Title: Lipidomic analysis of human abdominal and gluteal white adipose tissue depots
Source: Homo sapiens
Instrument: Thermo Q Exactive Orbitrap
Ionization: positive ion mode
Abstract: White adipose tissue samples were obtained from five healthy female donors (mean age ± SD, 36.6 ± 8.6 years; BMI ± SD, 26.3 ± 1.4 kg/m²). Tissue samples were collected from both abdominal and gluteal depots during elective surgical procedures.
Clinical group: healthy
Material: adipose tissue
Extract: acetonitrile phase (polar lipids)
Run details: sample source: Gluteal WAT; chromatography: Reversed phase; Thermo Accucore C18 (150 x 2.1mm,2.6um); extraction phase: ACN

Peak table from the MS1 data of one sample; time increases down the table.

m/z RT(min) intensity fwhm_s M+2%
478.8451 6.62 7.9e4 214 -
798.5663 6.62 7.6e4 56 -
443.8333 6.62 6.2e4 139 -
346.8808 6.62 6.0e4 139 -
391.8302 6.62 5.5e4 89 -
475.3108 6.62 5.3e4 24 -
373.9008 6.62 5.2e4 66 -
513.4196 6.62 5.2e4 21 -
536.5056 6.67 2.8e5 8 -
460.3646 6.67 1.2e5 187 -
552.4849 6.71 3.5e5 45 -
495.8910 6.71 1.8e5 24 -
818.5930 6.71 6.6e4 24 -
326.2333 6.71 5.3e4 64 -
513.3914 6.76 4.5e5 11 -
447.3842 6.76 1.5e5 11 -
307.8575 6.76 7.9e4 342 -
775.5704 6.76 7.1e4 29 -
556.4224 6.76 6.7e4 21 -
284.9109 6.76 5.0e4 21 -
409.3113 6.80 2.4e5 13 -
471.2886 6.80 1.3e5 45 -
560.9227 6.80 1.2e5 70 -
518.9074 6.80 1.0e5 43 -
630.8061 6.80 5.5e4 32 -
374.8400 6.80 5.1e4 48 -
345.6050 6.84 9.0e4 32 -
356.3894 6.84 5.4e4 37 -
561.1110 6.84 5.0e4 16 -
614.8196 6.84 4.5e4 16 -
478.3906 6.89 3.8e5 64 -
508.4587 6.89 3.3e5 43 -
654.4957 6.89 3.3e5 11 -
505.8649 6.89 1.2e5 299 -
518.4339 6.89 1.2e5 37 -
641.8392 6.89 7.9e4 235 -
514.3774 6.89 5.0e4 21 -
337.2363 6.93 4.8e4 21 -
517.9041 6.98 3.9e5 51 -
502.4117 6.98 2.0e5 48 -
306.2433 6.98 6.7e4 190 -
465.3198 6.98 4.6e4 11 -
485.3618 7.02 1.3e5 16 -
498.4896 7.02 8.7e4 11 -
560.9040 7.02 7.5e4 11 -
342.8695 7.02 5.8e4 83 -
327.2537 7.07 5.0e5 51 -
464.4324 7.07 3.0e5 45 -
436.8717 7.07 2.0e5 312 -
647.5138 7.07 1.6e5 13 -
453.8624 7.07 1.0e5 342 -
494.8307 7.07 8.8e4 309 -
365.2783 7.07 8.7e4 43 -
964.7838 7.07 8.4e4 13 -
651.8680 7.07 7.5e4 219 -
294.2412 7.07 7.1e4 48 -
966.7988 7.07 6.2e4 11 -
427.8477 7.07 5.6e4 83 -
439.8731 7.07 5.5e4 78 -
426.3953 7.07 5.4e4 35 -
411.1201 7.07 5.1e4 89 -
300.8961 7.11 3.3e5 347 -
326.3426 7.11 2.6e5 53 -
368.8835 7.11 2.5e5 371 -
437.8762 7.11 1.6e5 283 -
971.7538 7.11 1.3e5 24 -
358.8548 7.11 1.2e5 347 -
410.8572 7.11 9.3e4 310 -
659.2887 7.11 8.1e4 54 -
400.4161 7.11 7.9e4 37 -
969.7389 7.11 7.1e4 13 -
683.3686 7.11 6.7e4 56 -
399.3481 7.11 6.6e4 67 -
521.8508 7.11 6.6e4 187 -
720.4285 7.11 6.5e4 19 -
626.5377 7.11 6.0e4 89 -
411.1732 7.11 6.0e4 83 -
742.5014 7.11 5.7e4 16 -
257.1002 7.11 5.6e4 126 -
429.2616 7.11 5.6e4 32 -
302.2333 7.11 5.5e4 13 -
744.4459 7.11 5.4e4 19 -
420.8860 7.15 3.0e5 267 -
371.1022 7.15 3.0e5 19 -
355.0707 7.15 2.9e5 13 -
447.9052 7.15 2.7e5 269 -
299.0626 7.15 1.5e5 13 -
504.8608 7.15 1.2e5 312 -
426.8426 7.15 1.2e5 334 -
445.1216 7.15 1.1e5 21 -
369.8887 7.15 1.1e5 342 -
580.2299 7.15 8.9e4 13 -
299.2223 7.15 6.2e4 182 -
445.3684 7.15 5.9e4 13 -
370.2958 7.15 5.6e4 59 -
334.8764 7.15 5.5e4 91 -
589.8387 7.15 5.2e4 73 -
532.8832 7.15 5.0e4 43 -
558.8584 7.15 5.0e4 59 -
822.7564 7.15 4.6e4 27 -
673.5297 7.20 4.5e5 13 -
804.2653 7.20 3.7e5 11 -
805.2660 7.20 3.1e5 11 -
647.4240 7.20 2.5e5 8 -
340.3582 7.20 1.3e5 230 -
385.8738 7.20 1.1e5 352 -
710.4918 7.20 1.1e5 11 -
469.3933 7.20 1.0e5 57 -
572.8481 7.20 1.0e5 256 -
427.3583 7.20 9.1e4 22 -
571.4618 7.20 8.0e4 222 -
758.5713 7.20 5.7e4 24 -
295.2126 7.20 4.9e4 32 -
713.4521 7.25 4.0e5 11 -
420.4060 7.25 2.5e5 43 -
430.6545 7.25 9.4e4 153 -
403.3792 7.25 8.3e4 43 -
562.8189 7.25 7.3e4 168 -
475.3108 7.25 5.2e4 16 -
746.5653 7.25 4.7e4 19 -
684.5401 7.33 1.6e5 11 -
482.8562 7.33 5.2e4 16 -
601.5248 7.33 5.2e4 22 -
640.8356 7.38 6.3e4 134 -
776.5810 7.42 7.4e4 14 -
464.8959 7.42 6.8e4 198 -
582.3731 7.47 2.7e5 8 -
851.6380 7.47 2.0e5 19 -
774.5680 7.47 1.2e5 32 -
419.3528 7.47 7.0e4 14 -
859.6079 7.47 6.0e4 14 -
915.6705 7.47 5.3e4 11 -
328.3217 7.47 5.0e4 51 -
501.4662 7.47 4.2e4 16 -
426.3227 7.52 2.5e5 22 -
473.3614 7.52 1.2e5 11 -
376.3796 7.52 1.2e5 38 -
359.3530 7.52 9.8e4 46 -
430.9886 7.52 8.4e4 137 -
395.2894 7.52 6.1e4 46 -
315.2538 7.52 6.0e4 158 -
351.5787 7.56 6.1e4 46 -
587.3363 7.56 5.4e4 14 -
630.8067 7.56 4.4e4 38 -
417.8044 7.56 4.1e4 25 -
496.5105 7.61 6.4e4 51 -
561.3206 7.61 5.9e4 22 -
358.1515 7.61 4.9e4 35 -
431.3531 7.65 2.1e5 11 -
556.8614 7.65 1.5e5 245 -
427.3794 7.65 1.4e5 27 -
472.4379 7.65 1.1e5 30 -
556.3655 7.65 1.0e5 24 -
444.4062 7.65 1.0e5 32 -
492.4423 7.65 6.1e4 11 -
709.8265 7.65 5.8e4 75 -
269.1754 7.65 4.7e4 59 -
563.8232 7.65 4.4e4 27 -
512.5053 7.70 2.5e5 11 -
661.5296 7.70 1.9e5 11 -
567.9123 7.70 1.1e5 27 -
385.1550 7.70 5.3e4 41 -
431.9187 7.70 4.4e4 40 -
270.3163 7.70 4.4e4 27 -
442.1261 7.70 4.1e4 24 -
538.5209 7.74 2.2e5 11 -
425.3640 7.74 1.9e5 51 -
470.4217 7.74 1.1e5 107 -
778.5404 7.74 9.8e4 19 -
307.1910 7.74 9.3e4 62 -
546.8329 7.74 6.0e4 190 -
356.3896 7.74 4.5e4 40 -
506.4221 7.79 2.4e5 35 -
800.5820 7.79 7.9e4 107 -
463.3202 7.79 4.9e4 30 -
461.3639 7.83 3.9e5 40 -
414.4318 7.83 2.3e5 38 -
352.3582 7.83 8.8e4 38 -
499.3210 7.88 1.1e5 32 -
791.5637 7.88 8.2e4 13 -
424.2035 7.88 4.7e4 51 -
349.0610 7.88 4.5e4 43 -
314.2778 7.88 4.4e4 45 -
659.2886 7.88 4.4e4 29 -
687.5451 7.92 8.6e4 19 -
527.3677 7.92 6.7e4 43 -
412.4160 7.97 7.9e4 11 -
557.4142 7.97 5.3e4 35 -
802.5965 7.97 5.2e4 24 -
452.2348 7.97 5.2e4 70 -
760.8235 8.01 5.1e4 46 -
417.8037 8.01 4.8e4 13 -
744.4462 8.01 3.9e4 21 -
808.5141 8.05 3.0e5 11 -
579.4276 8.05 5.9e4 54 -
870.6023 8.10 2.3e5 11 -
854.5708 8.10 1.9e5 13 -
545.3829 8.10 1.1e5 21 -
490.4029 8.10 9.4e4 11 -
445.3682 8.10 6.1e4 24 -
252.2176 8.10 5.0e4 24 -
255.1960 8.10 4.3e4 37 -
260.1578 8.10 4.1e4 24 -
598.4455 8.10 4.1e4 32 -
907.5327 8.14 5.5e5 11 -
881.5167 8.14 4.4e5 11 -
625.5207 8.14 4.0e5 11 -
929.5145 8.14 2.7e5 11 -
804.5554 8.14 2.0e5 32 -
356.2890 8.14 1.2e5 29 -
568.4587 8.14 7.6e4 13 -
558.4740 8.14 6.5e4 13 -
599.5052 8.19 3.6e5 11 -
885.5508 8.19 3.4e5 13 -
859.5346 8.19 3.3e5 11 -
355.0707 8.19 2.9e5 11 -
530.4430 8.19 2.6e5 19 -
903.5031 8.19 2.0e5 11 -
374.0639 8.19 6.7e4 195 -
762.5450 8.23 1.7e5 16 -
834.5302 8.23 7.4e4 21 -
562.5682 8.23 7.0e4 11 -
289.2744 8.23 6.0e4 203 -
445.1213 8.28 6.3e4 11 -
467.3179 8.32 3.5e5 16 -
462.3626 8.32 2.3e5 16 -
734.4981 8.32 2.2e5 13 -
371.1020 8.32 1.4e5 21 -
490.3938 8.32 1.2e5 13 -
879.5794 8.32 1.2e5 13 -
445.3364 8.32 1.1e5 19 -
601.5241 8.32 8.1e4 96 -
342.8693 8.32 4.6e4 11 -
784.5141 8.37 2.4e5 11 -
654.2485 8.37 1.1e5 13 -
257.1371 8.37 6.4e4 160 -
811.5310 8.37 6.1e4 16 -
376.2706 8.37 5.7e4 56 -
305.9127 8.37 5.0e4 51 -
697.5271 8.41 5.0e5 16 -
678.5083 8.41 3.6e5 16 -
765.5149 8.41 8.4e4 11 -
645.9800 8.45 1.1e5 169 -
497.3617 8.45 9.5e4 37 -
576.4671 8.50 4.0e5 16 -
569.3650 8.50 2.6e5 19 -
546.4895 8.50 1.9e5 48 -
726.5083 8.50 1.9e5 11 -
791.5302 8.50 1.7e5 13 -
701.6245 8.50 1.1e5 11 -
742.5390 8.50 7.6e4 13 -
475.3799 8.50 7.0e4 40 -
365.2782 8.50 5.5e4 11 -
776.5807 8.50 5.3e4 19 -
287.1492 8.50 5.0e4 48 -
569.3863 8.54 3.8e5 16 -
564.4308 8.54 2.2e5 16 -
782.4969 8.54 2.0e5 13 -
585.3602 8.54 8.8e4 13 -
802.5373 8.54 8.2e4 13 -
322.1864 8.54 7.0e4 233 -
252.2176 8.54 4.6e4 21 -
280.2356 8.54 4.5e4 27 -
978.8356 8.59 2.5e5 11 -
971.7332 8.59 2.4e5 11 -
592.4618 8.59 9.1e4 11 -
411.1728 8.59 5.2e4 13 -
686.4972 8.59 4.5e4 29 -
752.5217 8.68 2.5e5 27 -
874.5577 8.68 7.2e4 11 -
414.8682 8.68 5.3e4 61 -
788.5629 8.72 1.6e5 16 -
339.2899 8.72 1.5e5 32 -
828.5532 8.72 1.3e5 24 -
808.5167 8.72 8.2e4 37 -
530.4423 8.72 6.4e4 19 -
513.3893 8.72 4.8e4 11 -
778.5374 8.76 4.0e5 24 -
494.5672 8.76 2.0e5 21 -
793.5828 8.76 8.4e4 24 -
797.5321 8.76 6.3e4 13 -
562.8188 8.76 5.6e4 37 -
271.1903 8.76 4.4e4 40 -
786.5289 8.81 5.6e5 24 -
755.5595 8.81 2.3e5 11 -
810.5295 8.81 1.9e5 11 -
698.5007 8.81 1.3e5 13 -
628.5528 8.81 1.3e5 342 -
558.8584 8.81 5.5e4 61 -
397.3800 8.85 3.3e5 11 -
727.5780 8.85 8.6e4 16 -
453.3990 8.85 4.6e4 40 -
742.5632 8.90 3.6e5 11 -
409.3112 8.90 1.5e5 11 -
775.5494 8.90 8.0e4 16 -
383.3317 8.90 5.2e4 24 -
261.0930 8.90 4.7e4 27 -
725.5219 8.90 4.5e4 21 -
481.4741 8.94 1.4e5 11 -
361.2739 8.94 8.0e4 11 -
317.1157 8.94 7.2e4 128 -
640.8356 8.94 6.4e4 40 -
424.2035 8.94 5.1e4 43 -
417.8039 8.94 4.8e4 21 -
677.5610 8.99 3.1e5 13 -
804.5524 8.99 2.6e5 35 -
802.5374 8.99 2.4e5 13 -
452.2348 8.99 5.8e4 29 -
651.3368 8.99 5.3e4 37 -
396.9077 8.99 4.9e4 56 -
514.3772 8.99 4.4e4 32 -
356.3895 8.99 4.4e4 27 -
738.5450 9.03 1.5e5 19 -
337.2358 9.03 6.2e4 126 -
770.8523 9.03 6.0e4 59 -
513.4199 9.03 5.8e4 86 -
252.9977 9.03 5.6e4 21 -
409.2726 9.03 5.6e4 126 -
443.8331 9.03 5.4e4 43 -
557.4459 9.03 4.2e4 24 -
692.5244 9.08 2.4e5 16 -
336.1294 9.08 9.2e4 235 -
354.8952 9.08 8.0e4 264 -
782.4894 9.08 5.3e4 27 -
284.9107 9.08 5.0e4 37 -
711.5427 9.12 3.5e5 13 -
688.5268 9.12 9.6e4 38 -
702.8652 9.12 9.5e4 233 -
692.8365 9.12 8.4e4 203 -
417.3467 9.12 7.5e4 120 -
629.5559 9.12 5.7e4 120 -
363.3112 9.12 5.6e4 153 -
342.8694 9.12 5.3e4 24 -
427.8475 9.12 5.0e4 11 -
373.2957 9.12 4.7e4 19 -
498.9026 9.16 3.6e5 251 -
624.8488 9.16 1.1e5 270 -
764.5274 9.16 8.0e4 21 -
795.5718 9.16 7.3e4 32 -
256.9626 9.16 6.6e4 176 -
719.8558 9.16 5.6e4 155 -
391.1081 9.16 5.1e4 19 -
301.9008 9.16 4.9e4 45 -
431.9185 9.16 4.2e4 19 -
952.3040 9.21 2.8e5 11 -
355.0707 9.21 1.6e5 11 -
634.8777 9.21 1.4e5 241 -
341.2695 9.21 4.3e4 13 -
858.5274 9.25 2.9e5 11 -
738.5088 9.25 2.1e5 11 -
880.5925 9.25 2.1e5 13 -
459.3842 9.25 8.9e4 16 -
628.4980 9.25 5.5e4 43 -
715.5764 9.30 1.9e5 19 -
714.5443 9.34 3.0e5 29 -
822.6023 9.34 2.3e5 16 -
359.2056 9.34 9.6e4 369 -
449.3614 9.34 9.5e4 19 -
300.2176 9.34 7.7e4 265 -
342.3739 9.34 7.1e4 243 -
308.2802 9.34 6.8e4 185 -
261.0929 9.34 6.3e4 13 -
999.5172 9.39 5.0e5 11 -
760.2022 9.39 4.6e5 16 56
766.5359 9.39 4.4e5 11 -
1067.5047 9.39 2.9e5 11 -
610.5780 9.39 2.8e5 16 -
1024.6792 9.39 2.1e5 11 -
1016.5077 9.39 2.0e5 11 -
854.5696 9.39 1.5e5 13 -
740.5253 9.39 1.3e5 24 -
794.5698 9.39 1.3e5 30 -
719.5709 9.39 1.1e5 13 -
956.7625 9.39 1.0e5 11 -
781.9832 9.39 6.9e4 62 -
257.0999 9.39 6.6e4 53 -
851.7916 9.39 6.5e4 21 -
828.5525 9.43 5.6e5 14 -
558.4737 9.43 5.2e5 11 -
640.5885 9.43 3.3e5 16 -
383.3160 9.43 2.7e5 14 -
273.2623 9.43 1.1e5 428 -
530.4423 9.43 5.9e4 19 -
259.1909 9.43 5.6e4 48 -
592.4583 9.48 4.0e5 11 -
433.3682 9.48 2.7e5 14 -
263.2375 9.48 8.8e4 497 -
806.4933 9.52 3.3e5 14 -
577.5199 9.52 1.6e5 14 -
828.4750 9.52 1.4e5 11 -
559.4345 9.52 9.4e4 16 -
268.2124 9.52 7.7e4 235 -
311.2575 9.52 5.9e4 187 -
786.5427 9.57 4.0e5 25 -
717.5622 9.57 1.0e5 25 -
590.5995 9.57 8.6e4 13 -
259.1331 9.57 8.0e4 222 -
521.9929 9.57 7.9e4 54 -
432.3329 9.57 6.5e4 51 -
439.1512 9.57 6.4e4 19 -
